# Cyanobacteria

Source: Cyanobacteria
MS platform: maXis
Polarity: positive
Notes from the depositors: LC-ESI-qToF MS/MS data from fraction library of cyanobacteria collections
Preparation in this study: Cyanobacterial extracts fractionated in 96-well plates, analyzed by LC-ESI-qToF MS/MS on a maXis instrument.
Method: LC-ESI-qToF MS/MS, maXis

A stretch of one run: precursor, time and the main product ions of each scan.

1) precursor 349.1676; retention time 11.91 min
86.043 | 38.7
158.960 | 48.1
214.962 | 41.5
216.916 | 42.4
219.244 | 36.8
225.082 | 44.3
269.231 | 39.6
278.999 | 37.7
304.263 | 45.3
347.129 | 36.8
347.161 | 100.0
347.194 | 51.9

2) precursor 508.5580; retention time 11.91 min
133.083 | 72.3
171.055 | 72.3
186.096 | 67.7
186.887 | 72.3
217.077 | 64.6
240.264 | 56.9
254.286 | 72.3
256.304 | 61.5
265.959 | 100.0
268.119 | 56.9
287.062 | 58.5
304.959 | 63.1
362.927 | 63.1
370.979 | 56.9
436.287 | 56.9
437.231 | 67.7
437.364 | 56.9
438.235 | 70.8
439.143 | 56.9
441.311 | 84.6
442.277 | 58.5
448.018 | 56.9
463.249 | 56.9
469.320 | 70.8
487.242 | 60.0
505.225 | 80.0
506.563 | 90.8
506.779 | 58.5

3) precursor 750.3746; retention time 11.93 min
693.347 | 4.4
694.351 | 1.7
695.342 | 1.1
709.379 | 100.0
710.382 | 43.8
711.378 | 49.0
712.379 | 19.4
713.381 | 3.9

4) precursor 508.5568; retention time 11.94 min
95.085 | 50.6
131.095 | 43.8
171.055 | 52.8
173.071 | 46.1
200.948 | 47.2
251.003 | 49.4
251.155 | 47.2
256.260 | 52.8
281.838 | 44.9
307.097 | 50.6
311.293 | 49.4
324.329 | 49.4
371.163 | 53.9
375.219 | 50.6
381.185 | 100.0
381.289 | 44.9
399.166 | 44.9
421.218 | 94.3
423.145 | 71.9
435.783 | 50.6
437.272 | 65.1
438.236 | 84.2
439.293 | 51.7
441.298 | 94.3
442.297 | 53.9
442.335 | 47.2
464.766 | 66.3
505.335 | 50.6

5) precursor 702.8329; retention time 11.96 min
147.116 | 19.5
158.962 | 39.8
213.070 | 9.7
226.950 | 89.2
227.957 | 16.7
265.959 | 11.2
289.097 | 27.8
290.100 | 21.6
291.102 | 11.2
294.940 | 15.7
305.072 | 16.3
317.126 | 9.1
326.017 | 9.1
345.163 | 53.4
346.162 | 16.9
361.139 | 10.6
362.927 | 21.8
369.888 | 9.7
378.888 | 9.7
401.219 | 21.8
402.228 | 12.9
404.147 | 12.5
430.915 | 100.0
498.904 | 25.0
566.894 | 13.8
639.398 | 11.9
682.466 | 13.1
686.472 | 9.9

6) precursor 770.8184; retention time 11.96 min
108.082 | 7.8
129.987 | 7.5
140.082 | 7.2
158.963 | 26.8
176.032 | 7.9
197.980 | 6.8
221.970 | 6.8
226.950 | 100.0
239.142 | 7.6
265.963 | 9.4
311.076 | 7.3
333.949 | 7.5
355.901 | 8.5
362.922 | 31.8
363.940 | 7.2
404.922 | 7.6
430.912 | 16.7
469.925 | 10.0
498.901 | 28.1
566.891 | 39.1
634.873 | 31.2
693.366 | 7.8
703.453 | 9.6
706.526 | 7.3
741.935 | 7.3
767.505 | 8.4
768.492 | 9.6
768.799 | 9.1

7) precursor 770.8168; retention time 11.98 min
107.970 | 10.0
158.965 | 20.8
197.975 | 8.0
226.951 | 100.0
228.969 | 8.9
255.053 | 8.2
265.968 | 8.2
270.969 | 9.7
359.243 | 11.5
362.923 | 37.4
363.927 | 17.3
388.852 | 9.7
430.917 | 36.5
431.920 | 11.5
469.926 | 15.9
473.074 | 9.3
498.901 | 54.5
537.914 | 8.0
542.262 | 8.8
566.892 | 24.8
585.054 | 8.0
634.873 | 15.3
634.960 | 8.0
702.389 | 8.4
702.894 | 9.5
712.400 | 9.3
723.380 | 8.4
768.573 | 11.5

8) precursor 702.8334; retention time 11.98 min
117.070 | 10.1
147.113 | 30.0
158.965 | 37.5
189.164 | 22.9
201.098 | 11.6
226.950 | 100.0
250.018 | 8.1
289.099 | 24.7
292.015 | 8.1
294.937 | 11.6
305.071 | 24.3
343.127 | 8.9
345.160 | 25.5
346.165 | 14.6
361.129 | 13.7
362.925 | 39.9
379.198 | 8.2
397.653 | 12.5
401.217 | 19.0
402.224 | 11.6
417.201 | 11.3
419.200 | 8.4
430.912 | 94.0
431.921 | 13.9
498.896 | 32.5
500.918 | 9.8
566.896 | 27.1
699.468 | 8.6

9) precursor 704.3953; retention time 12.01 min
147.116 | 19.4
158.962 | 41.0
226.949 | 100.0
289.101 | 30.7
292.018 | 13.1
293.222 | 9.0
294.940 | 22.1
305.074 | 10.8
345.159 | 40.4
348.077 | 10.3
361.137 | 22.0
362.921 | 22.9
363.940 | 11.1
401.223 | 9.4
402.227 | 17.0
404.146 | 13.7
421.191 | 12.0
422.213 | 8.2
430.911 | 50.9
431.918 | 12.3
432.917 | 9.5
457.291 | 8.9
498.899 | 34.7
566.882 | 25.2
634.881 | 8.4
669.987 | 9.2
702.406 | 8.7
702.872 | 8.9

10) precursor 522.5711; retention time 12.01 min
125.107 | 29.1
151.032 | 26.5
180.994 | 29.8
184.890 | 25.8
198.081 | 26.5
226.949 | 43.0
228.241 | 27.2
270.313 | 100.0
271.316 | 55.6
280.253 | 27.8
290.013 | 25.2
385.141 | 34.4
385.233 | 31.1
388.867 | 32.4
442.985 | 27.8
453.245 | 29.8
455.277 | 25.8
455.315 | 58.3
458.941 | 25.2
490.318 | 23.8
506.491 | 23.8
519.149 | 47.7
519.314 | 33.8
519.977 | 39.1
520.170 | 31.1
520.492 | 33.8
520.574 | 85.4
521.019 | 23.8

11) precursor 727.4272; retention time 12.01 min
120.089 | 27.6
129.985 | 23.2
158.962 | 34.0
226.954 | 78.4
252.877 | 32.4
255.931 | 21.6
272.967 | 25.4
289.102 | 28.1
336.935 | 23.2
345.006 | 22.7
369.034 | 53.5
371.027 | 25.4
481.146 | 27.0
527.084 | 22.7
550.735 | 23.2
589.520 | 21.6
590.762 | 21.6
641.365 | 23.2
658.367 | 27.0
674.880 | 29.7
675.329 | 21.6
681.470 | 37.3
685.435 | 100.0
686.435 | 73.5
687.442 | 30.3
708.256 | 22.2
724.535 | 24.9
725.502 | 28.1

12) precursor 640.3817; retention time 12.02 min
108.082 | 50.0
129.985 | 56.3
283.260 | 95.0
294.946 | 75.0
301.984 | 57.5
367.194 | 55.0
437.856 | 56.3
461.178 | 57.5
479.540 | 55.0
497.287 | 88.8
541.423 | 62.5
557.219 | 53.8
558.262 | 73.8
568.656 | 53.8
569.318 | 100.0
571.065 | 51.3
571.308 | 58.8
591.280 | 52.5
604.831 | 65.0
620.666 | 52.5
621.663 | 81.3
637.289 | 58.8
637.346 | 52.5
637.646 | 57.5
638.524 | 52.5
638.609 | 58.8
638.644 | 65.0
638.702 | 55.0

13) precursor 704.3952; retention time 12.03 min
115.063 | 4.9
158.963 | 42.7
213.071 | 4.4
226.950 | 75.1
227.949 | 6.6
265.957 | 7.0
289.096 | 19.6
291.104 | 5.3
294.937 | 11.1
306.895 | 4.5
345.159 | 50.4
346.163 | 8.4
361.138 | 5.9
362.924 | 19.6
379.146 | 5.6
401.217 | 14.4
402.230 | 5.7
404.147 | 6.0
430.912 | 100.0
431.922 | 7.5
498.899 | 17.6
566.886 | 23.9
605.889 | 6.4
607.375 | 4.7
634.878 | 10.7
639.411 | 4.7
701.393 | 8.3
702.389 | 7.3

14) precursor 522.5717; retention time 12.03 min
98.986 | 27.3
116.105 | 23.7
146.878 | 22.2
173.142 | 22.2
216.925 | 21.1
218.929 | 21.7
226.248 | 24.8
248.045 | 31.4
270.275 | 34.0
270.311 | 28.9
282.309 | 27.3
330.839 | 22.7
364.346 | 20.6
386.163 | 22.2
390.855 | 21.1
395.168 | 22.2
440.170 | 20.1
473.332 | 20.1
478.525 | 21.7
483.363 | 25.8
485.284 | 25.8
490.498 | 20.6
519.314 | 25.8
520.334 | 26.8
520.497 | 26.8
520.548 | 31.4
520.579 | 100.0
520.823 | 28.9

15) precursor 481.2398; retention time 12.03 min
151.963 | 26.8
174.938 | 24.4
216.919 | 26.2
217.109 | 23.8
226.947 | 26.8
242.927 | 23.2
243.123 | 33.6
247.199 | 25.0
311.195 | 28.1
311.235 | 31.7
333.215 | 30.5
336.365 | 25.6
407.171 | 25.6
407.208 | 30.5
411.125 | 27.4
413.247 | 25.6
441.296 | 100.0
442.296 | 23.8
466.385 | 23.2
478.429 | 21.4
478.540 | 17.7
478.860 | 32.3
479.235 | 21.4
479.276 | 25.6
479.412 | 57.3

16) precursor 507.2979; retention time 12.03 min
90.975 | 23.8
140.074 | 27.4
149.133 | 29.2
169.049 | 26.8
186.118 | 26.2
200.097 | 29.8
226.120 | 28.6
226.954 | 29.8
254.284 | 23.8
258.165 | 26.8
301.168 | 28.6
302.901 | 23.2
334.073 | 29.8
339.970 | 23.8
437.231 | 41.1
438.233 | 48.8
442.280 | 27.4
454.495 | 26.2
460.218 | 26.8
466.024 | 23.2
469.326 | 23.2
473.267 | 28.6
476.780 | 23.2
492.547 | 24.4
504.508 | 100.0
505.220 | 30.4
505.335 | 36.3
505.520 | 47.0

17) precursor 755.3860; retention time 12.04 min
226.949 | 1.2
654.319 | 1.5
655.317 | 1.7
656.313 | 1.0
694.346 | 3.5
695.347 | 6.8
696.352 | 4.0
709.378 | 2.8
710.382 | 38.4
711.379 | 100.0
712.382 | 48.3
713.383 | 13.6
714.380 | 2.8
751.404 | 1.2
752.404 | 1.6
753.403 | 1.3

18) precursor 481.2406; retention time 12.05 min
149.023 | 47.3
196.205 | 32.1
210.113 | 44.6
226.952 | 33.0
228.268 | 46.4
257.954 | 33.0
308.172 | 40.2
363.177 | 32.1
409.155 | 26.8
413.101 | 33.9
440.287 | 38.4
441.301 | 90.1
442.301 | 72.3
446.801 | 34.8
474.879 | 37.5
478.278 | 33.9
478.531 | 100.0
479.065 | 46.4
479.234 | 60.7
479.352 | 49.1
479.412 | 68.7
479.521 | 37.5

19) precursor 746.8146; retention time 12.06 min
653.312 | 1.3
693.347 | 3.4
694.349 | 1.3
709.380 | 100.0
710.383 | 24.0
711.379 | 12.6

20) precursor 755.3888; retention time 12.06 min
655.315 | 2.1
694.350 | 1.9
695.349 | 8.4
696.348 | 3.2
709.377 | 2.5
710.382 | 37.3
711.379 | 100.0
712.382 | 53.0
713.384 | 15.8
714.390 | 2.5
751.414 | 1.4
752.400 | 2.7
753.410 | 1.0

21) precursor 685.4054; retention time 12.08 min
147.065 | 4.8
167.019 | 4.9
177.016 | 4.8
186.088 | 4.9
226.949 | 13.2
227.950 | 4.7
265.953 | 4.8
326.969 | 4.8
341.014 | 5.1
362.925 | 10.8
363.947 | 6.1
371.161 | 4.9
383.131 | 4.8
401.960 | 4.9
429.077 | 12.0
430.083 | 6.3
430.910 | 8.7
464.245 | 4.7
498.921 | 5.4
566.865 | 5.7
605.901 | 7.7
614.332 | 7.1
634.880 | 5.3
664.431 | 6.0
673.879 | 5.0
681.419 | 6.2
682.432 | 11.6
683.436 | 100.0

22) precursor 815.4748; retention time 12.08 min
120.990 | 27.8
150.126 | 100.0
151.125 | 44.3
152.140 | 25.3
158.147 | 26.3
175.033 | 36.1
197.975 | 21.1
216.925 | 26.3
220.910 | 24.2
226.953 | 67.5
270.972 | 22.2
271.087 | 27.3
299.969 | 25.8
362.922 | 32.5
362.966 | 24.7
363.922 | 24.2
430.918 | 23.7
431.934 | 26.3
479.254 | 23.2
568.900 | 22.2
678.910 | 25.8
709.384 | 37.6
711.403 | 21.6
737.287 | 26.8
745.693 | 23.2
790.531 | 25.8
813.029 | 23.7
813.581 | 27.8

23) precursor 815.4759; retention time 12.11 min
70.896 | 7.7
86.946 | 8.8
135.109 | 7.9
150.127 | 100.0
151.131 | 18.3
158.962 | 10.0
200.949 | 12.9
226.951 | 31.5
228.172 | 8.1
242.928 | 9.9
243.947 | 13.2
265.973 | 9.2
294.953 | 8.1
309.296 | 9.3
312.334 | 8.1
337.008 | 8.8
380.397 | 9.0
485.284 | 13.7
485.782 | 9.7
592.535 | 7.6
660.802 | 9.2
685.435 | 8.8
686.431 | 10.0
709.381 | 9.0
745.443 | 7.7
813.505 | 12.3
813.673 | 8.6
813.734 | 10.4

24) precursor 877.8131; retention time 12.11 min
106.951 | 3.8
158.965 | 6.3
212.147 | 4.1
213.135 | 8.3
215.093 | 4.0
215.127 | 14.9
216.134 | 4.4
217.076 | 4.1
217.104 | 100.0
217.137 | 3.7
218.109 | 14.4
219.111 | 4.4
226.951 | 14.2
227.956 | 4.7
265.960 | 8.0
333.302 | 3.7
362.920 | 5.2
430.909 | 9.1
469.961 | 3.7
547.834 | 3.7
578.855 | 4.3
605.918 | 3.9
674.885 | 3.9
685.428 | 4.9
686.450 | 4.3
840.855 | 4.0
850.615 | 4.1
875.713 | 6.0

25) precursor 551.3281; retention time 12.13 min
127.034 | 20.1
130.157 | 21.7
142.062 | 22.2
157.077 | 22.7
171.060 | 22.7
187.066 | 24.7
199.087 | 20.1
226.946 | 21.7
227.252 | 19.6
228.234 | 27.8
241.060 | 20.1
243.942 | 21.7
254.287 | 28.9
265.962 | 20.1
273.052 | 20.1
284.185 | 20.6
296.866 | 21.1
299.357 | 28.9
303.105 | 19.6
416.026 | 20.6
419.223 | 21.1
425.213 | 37.6
481.260 | 100.0
482.265 | 31.4
505.135 | 20.1
519.315 | 21.1
548.834 | 20.6
549.366 | 21.1

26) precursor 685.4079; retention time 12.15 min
683.432 | 100.0

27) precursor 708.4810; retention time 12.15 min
226.951 | 1.3
345.161 | 1.4
348.077 | 1.3
363.169 | 1.5
383.139 | 4.7
401.219 | 1.3
439.203 | 24.1
440.205 | 7.3
441.204 | 2.2
495.265 | 100.0
496.268 | 36.2
497.272 | 8.4
498.268 | 1.4
551.327 | 59.7
552.331 | 17.1
553.331 | 5.4
554.320 | 1.6
607.388 | 20.6
608.391 | 6.6
609.402 | 1.3
640.403 | 1.3
663.453 | 73.6
664.456 | 34.7
665.463 | 5.8
666.460 | 1.5
704.433 | 3.5
705.428 | 3.3
706.475 | 1.6

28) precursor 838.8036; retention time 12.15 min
146.941 | 7.1
158.962 | 10.3
159.117 | 7.4
173.076 | 100.0
174.086 | 15.5
176.144 | 7.1
217.107 | 7.9
226.949 | 63.7
227.950 | 7.0
243.940 | 6.8
265.967 | 8.5
362.924 | 23.1
430.911 | 21.7
431.990 | 7.4
458.242 | 7.1
469.930 | 10.2
498.899 | 7.4
507.287 | 7.3
566.890 | 23.7
634.872 | 23.4
674.109 | 7.6
685.430 | 8.6
702.857 | 19.7
702.937 | 7.3
770.850 | 19.6
821.585 | 8.8
835.481 | 7.3
835.556 | 7.0

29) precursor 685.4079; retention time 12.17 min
664.458 | 26.6
683.430 | 100.0

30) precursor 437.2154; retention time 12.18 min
129.983 | 81.7
172.111 | 87.7
173.079 | 81.7
184.884 | 89.8
216.916 | 85.7
226.952 | 79.6
242.273 | 77.5
254.872 | 98.0
284.303 | 81.7
301.172 | 81.7
309.676 | 79.6
319.860 | 75.5
320.865 | 85.7
328.093 | 79.6
332.953 | 79.6
362.922 | 79.6
371.156 | 79.6
374.264 | 100.0
391.312 | 85.7
395.358 | 87.7
399.242 | 75.5
434.207 | 59.2
434.426 | 79.6
435.224 | 81.7

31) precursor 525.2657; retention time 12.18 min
176.063 | 8.1
184.889 | 18.0
199.096 | 6.5
209.035 | 8.1
243.079 | 8.5
252.870 | 8.0
257.097 | 8.3
268.291 | 6.5
270.314 | 7.6
277.095 | 7.8
299.309 | 7.8
301.887 | 7.6
321.850 | 7.0
330.828 | 8.0
388.843 | 7.2
419.232 | 9.3
436.486 | 6.8
455.311 | 6.7
459.268 | 7.8
480.503 | 5.9
484.359 | 8.1
487.272 | 9.1
506.496 | 8.0
522.243 | 5.7
522.592 | 100.0
523.278 | 5.2
523.351 | 9.8
523.593 | 45.9

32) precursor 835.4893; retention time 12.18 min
158.960 | 5.6
159.965 | 3.3
173.077 | 100.0
174.080 | 4.6
174.129 | 3.4
174.188 | 4.2
175.117 | 3.1
176.138 | 5.6
177.148 | 3.1
183.099 | 4.3
226.951 | 35.2
265.957 | 4.4
289.910 | 3.0
294.937 | 4.8
311.262 | 2.9
337.062 | 3.9
362.924 | 9.7
430.913 | 7.8
431.919 | 2.9
566.887 | 8.6
634.873 | 5.3
685.425 | 6.1
702.863 | 10.9
703.865 | 7.9
704.858 | 2.9
770.856 | 4.8
771.494 | 3.4
833.490 | 3.3

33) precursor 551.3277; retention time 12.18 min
111.038 | 38.0
127.034 | 33.3
158.965 | 39.8
162.895 | 61.1
197.974 | 34.3
218.923 | 41.7
226.949 | 80.6
227.252 | 36.1
265.957 | 37.0
268.272 | 33.3
281.113 | 36.1
296.338 | 38.0
327.074 | 38.9
349.177 | 42.6
441.298 | 39.8
467.348 | 37.0
481.257 | 100.0
481.341 | 44.5
482.250 | 33.3
483.264 | 45.4
483.326 | 36.1
484.254 | 44.5
486.144 | 34.3
492.561 | 38.9
543.383 | 40.7
548.295 | 34.3
549.195 | 79.6
549.347 | 45.4

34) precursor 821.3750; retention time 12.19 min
144.077 | 10.7
158.149 | 11.6
158.955 | 10.7
162.127 | 13.6
164.132 | 10.2
165.015 | 10.4
217.112 | 12.2
226.143 | 11.1
226.790 | 10.4
226.950 | 41.0
242.924 | 11.6
265.975 | 14.5
333.189 | 12.0
362.926 | 15.0
396.209 | 10.2
431.910 | 10.7
471.838 | 10.4
485.780 | 11.3
488.323 | 12.5
634.880 | 10.4
685.435 | 100.0
686.438 | 55.1
687.432 | 14.3
802.526 | 11.1
817.480 | 15.0
818.551 | 12.0
819.513 | 18.1
821.384 | 11.1

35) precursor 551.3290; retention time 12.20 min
142.944 | 25.2
158.960 | 21.2
162.935 | 16.2
184.094 | 25.2
201.069 | 21.2
226.940 | 30.6
229.912 | 18.0
270.290 | 20.3
277.166 | 18.9
287.145 | 16.2
298.341 | 18.9
331.175 | 24.8
343.985 | 16.7
362.187 | 19.8
371.907 | 16.2
425.215 | 18.9
426.221 | 20.7
455.310 | 18.9
481.175 | 19.4
481.251 | 100.0
482.261 | 44.1
484.302 | 18.5
503.298 | 23.0
507.235 | 16.2
520.337 | 18.5
549.172 | 20.3
549.222 | 18.0
549.342 | 32.4

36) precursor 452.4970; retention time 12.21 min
139.103 | 74.5
223.237 | 94.1
229.265 | 74.5
254.291 | 94.1
276.173 | 96.0
279.154 | 96.0
315.027 | 72.5
323.172 | 100.0
334.236 | 70.6
339.291 | 74.5
345.086 | 74.5
357.170 | 86.3
405.189 | 80.4
419.248 | 78.4
419.758 | 70.6
448.203 | 68.6
450.109 | 76.5
450.201 | 88.2

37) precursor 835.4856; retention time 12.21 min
158.962 | 26.6
173.076 | 56.6
174.083 | 10.9
226.950 | 100.0
249.099 | 5.9
265.959 | 5.6
294.945 | 6.0
320.861 | 6.0
362.924 | 27.5
413.270 | 11.4
430.913 | 20.2
469.783 | 5.6
494.867 | 7.9
498.895 | 8.9
504.294 | 7.5
530.942 | 6.2
560.870 | 5.5
566.882 | 34.9
567.887 | 6.4
568.878 | 5.5
605.896 | 9.7
634.876 | 15.2
702.861 | 22.5
709.393 | 6.3
712.393 | 6.7
770.827 | 17.4
771.485 | 5.9
772.494 | 7.3

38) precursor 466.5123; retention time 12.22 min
111.116 | 25.3
158.970 | 22.2
182.979 | 21.3
188.062 | 19.6
214.248 | 17.3
225.029 | 20.9
226.950 | 49.3
243.290 | 17.8
265.961 | 63.5
271.156 | 20.0
275.169 | 25.3
283.184 | 19.6
328.116 | 17.3
333.063 | 19.6
362.932 | 22.2
363.182 | 18.2
377.790 | 23.1
379.238 | 19.1
381.085 | 17.8
399.192 | 18.7
401.837 | 18.7
427.272 | 31.1
463.283 | 79.1
463.780 | 100.0
464.268 | 21.3
464.300 | 33.3
464.490 | 25.3
464.949 | 20.9

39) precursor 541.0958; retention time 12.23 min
53.070 | 36.6
119.089 | 50.4
129.985 | 41.5
147.070 | 37.4
149.041 | 46.3
183.068 | 37.4
195.101 | 39.0
223.093 | 39.8
226.952 | 61.0
257.274 | 43.9
265.963 | 100.0
268.958 | 37.4
282.080 | 42.3
283.054 | 41.5
283.265 | 38.2
287.080 | 43.1
301.054 | 38.2
302.055 | 35.8
321.273 | 36.6
336.936 | 40.6
395.225 | 35.8
441.187 | 37.4
494.532 | 43.9
495.542 | 41.5
537.814 | 43.1
538.580 | 36.6
539.266 | 50.4
539.314 | 70.7

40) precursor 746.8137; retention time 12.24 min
134.998 | 1.7
195.107 | 1.5
226.950 | 3.2
299.032 | 1.6
362.929 | 2.6
372.961 | 1.4
417.878 | 1.5
460.402 | 1.4
488.873 | 1.7
489.157 | 1.5
504.954 | 2.3
547.346 | 1.9
631.426 | 2.1
646.520 | 2.0
653.318 | 2.1
654.327 | 1.5
683.076 | 1.5
693.355 | 6.8
709.381 | 100.0
709.512 | 1.4
710.387 | 31.2
710.541 | 1.4
711.381 | 12.4
742.828 | 1.5
743.467 | 2.0
744.432 | 1.9
744.745 | 1.8
744.822 | 2.2

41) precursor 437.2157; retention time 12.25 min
121.032 | 46.7
165.010 | 53.2
184.883 | 50.6
186.888 | 55.8
197.973 | 50.6
203.063 | 45.4
228.952 | 46.7
231.114 | 53.2
236.993 | 68.8
242.290 | 49.3
243.118 | 59.7
252.878 | 46.7
277.221 | 45.4
298.853 | 53.2
299.046 | 46.7
299.077 | 54.5
301.170 | 61.0
301.678 | 45.4
319.193 | 49.3
321.873 | 51.9
375.276 | 72.7
391.298 | 49.3
406.238 | 58.4
434.109 | 54.5
434.274 | 64.9
434.362 | 62.3
435.209 | 51.9
435.266 | 100.0

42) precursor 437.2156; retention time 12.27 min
118.978 | 57.3
158.967 | 48.8
165.003 | 52.4
185.888 | 58.6
232.140 | 72.0
260.981 | 67.1
267.188 | 51.2
280.157 | 51.2
298.997 | 50.0
321.145 | 100.0
347.169 | 43.9
349.193 | 47.6
371.165 | 43.9
418.232 | 52.4
434.158 | 50.0
435.216 | 96.3
435.286 | 51.2

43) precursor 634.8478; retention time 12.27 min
158.963 | 51.4
210.085 | 10.5
210.992 | 7.8
226.950 | 100.0
227.953 | 13.3
235.097 | 8.7
255.038 | 7.8
265.963 | 12.8
266.980 | 9.4
282.321 | 7.8
294.942 | 13.5
325.059 | 11.0
352.904 | 10.9
362.925 | 71.0
363.938 | 8.4
364.932 | 15.5
383.147 | 8.7
383.213 | 8.2
409.256 | 8.0
430.915 | 71.9
431.924 | 26.5
451.218 | 8.0
469.944 | 8.5
499.098 | 8.5
569.307 | 19.0
621.740 | 9.1
631.362 | 13.3
632.581 | 8.5

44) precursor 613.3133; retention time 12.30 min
134.998 | 38.6
158.162 | 52.5
158.964 | 100.0
184.884 | 42.6
205.121 | 44.6
226.950 | 61.4
252.871 | 42.6
255.928 | 43.6
299.176 | 40.6
315.144 | 36.6
332.845 | 43.6
344.976 | 39.6
359.066 | 38.6
371.106 | 36.6
430.922 | 53.5
441.257 | 51.5
447.905 | 40.6
448.313 | 45.6
464.518 | 37.6
509.620 | 64.4
520.585 | 46.5
529.019 | 42.6
547.335 | 40.6
588.878 | 40.6
609.671 | 37.6
611.369 | 44.6
611.405 | 64.4
611.588 | 49.5

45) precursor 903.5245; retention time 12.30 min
129.981 | 7.7
158.963 | 25.5
175.038 | 8.6
205.078 | 7.5
226.950 | 100.0
227.955 | 8.9
240.181 | 8.0
242.280 | 7.0
294.937 | 7.3
319.032 | 7.0
325.325 | 13.6
362.927 | 20.8
364.977 | 7.3
430.910 | 28.1
498.901 | 10.8
519.240 | 7.7
566.880 | 9.7
589.575 | 12.2
634.878 | 20.3
635.898 | 7.7
702.868 | 15.6
770.860 | 25.9
838.835 | 9.8
858.907 | 7.0
863.820 | 7.3
885.536 | 9.5
886.542 | 7.3
901.564 | 8.4

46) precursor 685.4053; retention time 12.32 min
107.004 | 6.6
158.959 | 7.2
197.963 | 6.5
208.848 | 6.6
215.082 | 9.4
226.950 | 21.6
227.958 | 6.6
228.963 | 6.2
243.943 | 6.9
265.963 | 6.9
325.316 | 7.8
409.238 | 6.5
411.149 | 7.5
430.913 | 8.1
463.784 | 6.6
494.593 | 8.8
498.923 | 6.5
499.910 | 6.5
503.298 | 6.3
505.032 | 6.9
519.184 | 6.3
543.012 | 6.9
553.306 | 6.6
614.349 | 7.5
665.901 | 7.8
681.428 | 6.6
682.401 | 6.5
683.430 | 100.0

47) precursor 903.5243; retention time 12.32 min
144.998 | 8.8
158.961 | 23.3
226.950 | 100.0
257.091 | 8.6
265.965 | 8.4
269.068 | 8.4
283.974 | 12.0
304.969 | 9.9
325.335 | 12.4
362.925 | 31.5
369.233 | 9.6
430.913 | 13.7
469.926 | 9.2
494.425 | 9.0
494.564 | 9.9
495.557 | 9.4
498.906 | 18.9
566.884 | 27.2
566.953 | 9.4
588.065 | 11.4
634.871 | 33.4
661.276 | 9.9
702.855 | 26.5
702.958 | 9.4
769.106 | 10.7
770.852 | 19.7
885.541 | 11.1
886.558 | 9.9

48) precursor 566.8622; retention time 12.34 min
156.987 | 10.8
158.960 | 90.2
226.948 | 100.0
227.950 | 16.1
228.955 | 9.1
254.132 | 11.3
294.937 | 38.2
296.317 | 8.9
296.962 | 9.5
299.120 | 10.4
305.161 | 10.0
346.875 | 9.5
362.924 | 77.6
363.780 | 11.1
371.159 | 10.6
399.214 | 11.1
401.953 | 13.9
430.912 | 57.9
432.867 | 12.4
458.953 | 9.3
490.904 | 11.5
492.551 | 10.4
522.553 | 18.4
526.923 | 16.7
547.334 | 16.7
563.587 | 9.5
564.607 | 9.8
565.331 | 17.4

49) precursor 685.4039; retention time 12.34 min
122.092 | 7.7
131.065 | 7.4
156.967 | 8.2
158.961 | 8.2
226.950 | 8.1
235.026 | 6.6
241.174 | 7.6
265.966 | 7.1
276.927 | 6.4
280.993 | 7.1
294.938 | 10.6
296.235 | 9.4
353.988 | 6.7
377.869 | 7.1
420.880 | 6.4
430.926 | 7.6
440.228 | 6.6
466.527 | 8.4
466.823 | 6.4
480.979 | 6.7
494.567 | 11.3
566.882 | 7.4
603.304 | 6.7
619.431 | 6.6
621.469 | 6.7
629.309 | 7.1
665.449 | 6.4
683.429 | 100.0

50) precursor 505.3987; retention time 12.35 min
156.101 | 24.8
158.961 | 25.5
174.938 | 27.4
182.193 | 41.4
210.119 | 33.1
239.136 | 25.5
240.263 | 31.8
255.291 | 26.8
256.294 | 24.2
265.961 | 26.8
271.315 | 29.9
281.076 | 28.7
282.312 | 25.5
284.289 | 25.5
298.315 | 34.4
315.179 | 26.8
320.865 | 25.5
331.165 | 31.8
346.382 | 33.1
353.916 | 24.8
381.198 | 27.4
437.232 | 48.4
438.224 | 31.2
441.296 | 33.1
442.293 | 32.5
459.203 | 28.0
459.282 | 31.8
503.276 | 100.0

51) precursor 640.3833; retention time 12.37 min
108.078 | 38.8
158.964 | 62.0
209.044 | 32.2
221.987 | 41.3
232.051 | 36.4
244.130 | 43.8
244.920 | 43.0
261.141 | 36.4
283.113 | 35.5
325.061 | 40.5
362.932 | 37.2
364.933 | 33.9
371.359 | 36.4
401.951 | 43.0
435.879 | 33.1
448.001 | 39.7
469.926 | 33.1
481.263 | 33.9
489.296 | 34.7
519.008 | 38.0
553.251 | 34.7
553.301 | 38.0
569.306 | 100.0
570.305 | 58.7
607.350 | 32.2
619.650 | 33.1
636.696 | 33.9
637.389 | 33.1
